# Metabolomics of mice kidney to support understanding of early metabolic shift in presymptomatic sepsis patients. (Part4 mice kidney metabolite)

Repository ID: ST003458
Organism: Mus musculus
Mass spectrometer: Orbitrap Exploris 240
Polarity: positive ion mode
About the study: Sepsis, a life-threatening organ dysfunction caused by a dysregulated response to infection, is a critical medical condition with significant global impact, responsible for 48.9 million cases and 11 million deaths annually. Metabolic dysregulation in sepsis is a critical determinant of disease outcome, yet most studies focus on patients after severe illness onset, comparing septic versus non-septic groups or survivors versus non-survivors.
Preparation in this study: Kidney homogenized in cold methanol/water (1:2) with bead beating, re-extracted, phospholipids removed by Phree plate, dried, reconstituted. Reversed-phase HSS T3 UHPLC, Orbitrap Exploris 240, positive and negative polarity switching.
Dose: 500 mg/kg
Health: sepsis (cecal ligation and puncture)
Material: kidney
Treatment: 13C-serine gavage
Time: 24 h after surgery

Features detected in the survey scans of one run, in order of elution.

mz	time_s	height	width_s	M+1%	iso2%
672.183	432	8.2e5	3	52	-
842.720	432	7.5e5	3	-	-
843.722	432	7.1e5	2	-	-
366.237	432	4.3e5	3	-	-
789.874	432	2.4e5	7	-	-
123.055	432	1.6e5	10	-	-
672.384	432	1.4e6	4	-	-
839.977	432	1.1e6	4	77	-
686.791	432	7.6e5	4	-	-
672.985	432	6.8e5	3	-	-
686.993	432	4.9e5	3	-	-
560.487	432	4.9e5	3	-	-
560.654	432	4.6e5	3	-	-
588.831	432	3.8e5	3	-	-
698.745	432	3.8e5	4	-	-
711.289	432	2.0e5	6	-	-
872.726	432	1.9e5	3	-	-
630.693	433	1.4e6	3	-	-
757.031	433	1.4e6	3	-	-
756.229	433	1.2e6	2	64	-
945.536	433	9.3e5	3	-	-
945.283	433	7.8e5	3	79	-
686.591	433	7.4e5	4	-	-
857.985	433	7.3e5	4	75	-
857.734	433	4.7e5	3	159	-
631.028	433	4.7e5	3	-	-
946.036	433	4.3e5	3	-	-
273.167	433	4.2e5	5	-	-
562.822	433	3.9e5	3	-	-
686.391	433	3.8e5	3	-	-
830.251	433	3.7e5	5	-	-
945.034	433	3.5e5	3	-	-
761.028	433	3.0e5	5	-	-
117.091	433	2.9e5	5	-	-
687.194	433	2.7e5	3	-	-
845.724	433	2.7e5	3	-	-
897.994	434	1.1e6	4	94	-
599.333	434	8.5e5	3	-	-
562.571	434	6.8e5	3	-	-
759.954	434	6.0e5	3	-	-
809.109	434	5.4e5	3	-	-
825.211	434	5.1e5	4	63	-
713.603	434	4.5e5	3	-	-
760.203	434	4.4e5	2	-	-
852.462	434	4.2e5	3	-	-
869.350	434	4.1e5	3	-	-
207.159	434	2.8e5	4	-	-
809.280	434	2.8e5	3	-	-
141.091	434	1.8e5	9	-	-
158.027	434	1.5e5	181	-	-
327.170	434	1.2e6	2	-	-
103.039	434	1.1e6	2	-	-
177.112	434	1.1e6	3	-	-
782.614	434	1.1e6	2	-	-
199.094	434	1.0e6	3	-	-
782.815	434	6.0e5	3	-	-
127.015	434	5.4e5	3	-	-
782.416	434	5.1e5	3	-	-
782.512	434	4.0e5	3	-	-
832.156	434	3.8e5	3	112	-
330.239	434	3.8e5	4	-	-
824.962	434	3.7e5	3	115	-
101.060	434	3.3e5	9	-	-
463.292	434	3.2e5	3	-	-
115.075	434	1.5e5	5	-	-
332.197	435	1.4e6	3	-	-
155.047	435	1.3e6	3	-	-
649.236	435	3.3e5	3	-	-
366.182	435	3.0e5	3	-	-
777.448	435	2.8e5	5	-	-
741.838	435	2.6e5	5	-	-
392.255	436	5.4e5	4	-	-
861.492	436	4.5e5	3	91	-
689.796	436	3.8e5	4	-	-
689.391	436	3.2e5	7	-	-
863.467	436	2.8e5	5	-	-
619.840	436	1.8e5	4	-	-
603.670	436	9.7e5	3	82	-
88.021	436	8.6e5	3	-	-
179.107	436	8.3e5	5	-	-
732.424	436	7.9e5	3	119	-
843.731	436	7.7e5	3	64	-
905.002	436	6.8e5	3	82	-
163.060	436	6.0e5	3	-	-
843.981	436	5.9e5	3	-	-
181.071	436	5.8e5	3	-	-
861.741	436	3.6e5	3	-	-
142.123	436	2.2e5	3	-	-
151.112	437	9.6e5	3	-	-
203.128	437	7.3e5	3	-	-
189.112	437	7.3e5	3	-	-
651.872	437	7.3e5	3	-	-
133.101	437	6.6e5	3	-	-
171.102	437	5.9e5	3	-	-
223.130	437	5.5e5	4	-	-
93.070	437	5.4e5	3	-	-
675.388	437	5.0e5	3	-	-
202.144	437	4.8e5	3	-	-
183.102	437	3.7e5	13	-	-
775.935	437	3.3e5	3	-	-
854.923	437	2.8e5	4	-	-
674.986	437	2.2e5	3	-	-
125.096	437	1.9e5	3	-	-
87.080	437	1.5e5	19	-	-
842.054	438	1.1e6	3	-	-
842.253	438	1.0e6	3	26	-
225.043	438	1.0e6	3	-	-
841.852	438	9.6e5	3	38	-
842.453	438	8.6e5	3	-	-
776.306	438	6.8e5	4	-	-
702.046	438	5.2e5	3	-	-
658.880	438	5.2e5	3	-	-
123.117	438	5.0e5	7	-	-
701.878	438	4.7e5	3	102	-
819.267	438	3.3e5	4	-	-
714.918	438	3.0e5	3	-	-
111.092	438	1.7e5	6	-	-
236.907	438	1.6e5	8	-	-
776.517	438	4.6e5	4	-	-
776.198	438	4.4e5	3	-	-
195.138	438	3.5e5	7	-	-
761.462	438	2.1e5	3	-	-
200.107	438	1.6e5	3	-	-
776.255	439	4.1e5	5	-	-
819.212	439	3.3e5	5	-	-
737.543	439	2.7e5	3	-	-
155.107	440	9.0e5	4	-	-
185.115	440	6.3e5	3	-	-
443.323	440	6.3e5	3	-	-
819.323	440	5.9e5	5	-	-
195.099	440	5.4e5	3	-	-
83.085	440	5.3e5	3	-	-
173.117	440	4.3e5	5	-	-
109.101	440	4.0e5	7	-	-
776.148	440	3.3e5	4	-	-
154.123	440	2.9e5	4	-	-
836.463	440	2.4e5	4	-	-
804.712	440	2.1e5	3	-	-
358.270	440	9.6e5	4	-	-
380.252	440	3.9e5	3	-	-
213.149	440	2.6e5	5	-	-
640.394	440	2.1e5	5	-	-
129.091	441	8.1e5	3	-	-
776.358	441	3.2e5	5	-	-
198.149	442	1.0e6	2	-	-
544.317	442	9.5e5	3	-	-
775.024	442	5.0e5	3	-	-
186.149	442	4.1e5	6	-	-
89.071	443	1.2e6	3	-	-
177.127	443	7.0e5	4	-	-
183.138	444	1.2e6	3	-	-
222.146	444	1.2e6	3	-	-
201.148	444	6.4e5	3	-	-
165.127	444	5.1e5	3	-	-
289.212	444	1.1e6	3	-	-
95.085	444	8.7e5	4	-	-
225.043	444	7.0e5	3	-	-
842.444	444	3.3e5	5	-	-
199.180	444	2.2e5	5	-	-
682.889	446	4.5e5	3	-	-
355.137	446	1.1e6	3	-	-
812.459	446	8.3e5	3	-	-
761.737	446	7.4e5	3	113	-
815.193	447	1.2e6	3	-	-
814.439	447	8.6e5	3	-	-
937.509	450	9.1e5	2	106	-
857.780	451	3.9e5	4	-	-
293.196	452	4.8e5	3	-	-
212.164	454	1.3e6	3	-	-
158.027	454	1.3e6	3	-	-
236.072	454	1.3e6	3	-	-
109.065	455	5.5e5	3	-	-
83.085	455	4.1e5	4	-	-
347.170	456	1.1e6	3	-	-
268.188	456	8.1e5	3	-	-
878.648	456	1.2e6	3	-	-
878.751	456	1.2e6	3	-	-
878.854	456	1.2e6	2	-	-
207.138	456	1.1e6	3	-	-
732.379	456	9.3e5	3	-	-
203.128	457	1.1e6	3	-	-
878.455	457	5.7e5	5	-	-
439.278	457	5.5e5	3	-	-
185.117	457	3.0e5	9	-	-
181.122	458	8.7e5	3	-	-
104.963	458	2.5e5	10	-	-
381.254	459	1.2e6	3	-	-
549.344	459	6.7e5	3	-	-
205.143	460	1.3e6	3	-	-
223.133	460	5.8e5	4	-	-
257.222	460	1.3e6	3	-	-
337.116	460	8.2e5	3	-	-
186.149	460	6.4e5	4	-	-
144.138	460	6.2e5	3	-	-
241.141	460	5.4e5	3	-	-
187.133	460	4.0e5	3	-	-
169.122	460	2.9e5	6	-	-
384.296	461	1.3e6	4	-	-
367.269	461	9.4e5	5	-	-
708.088	461	7.7e5	2	-	-
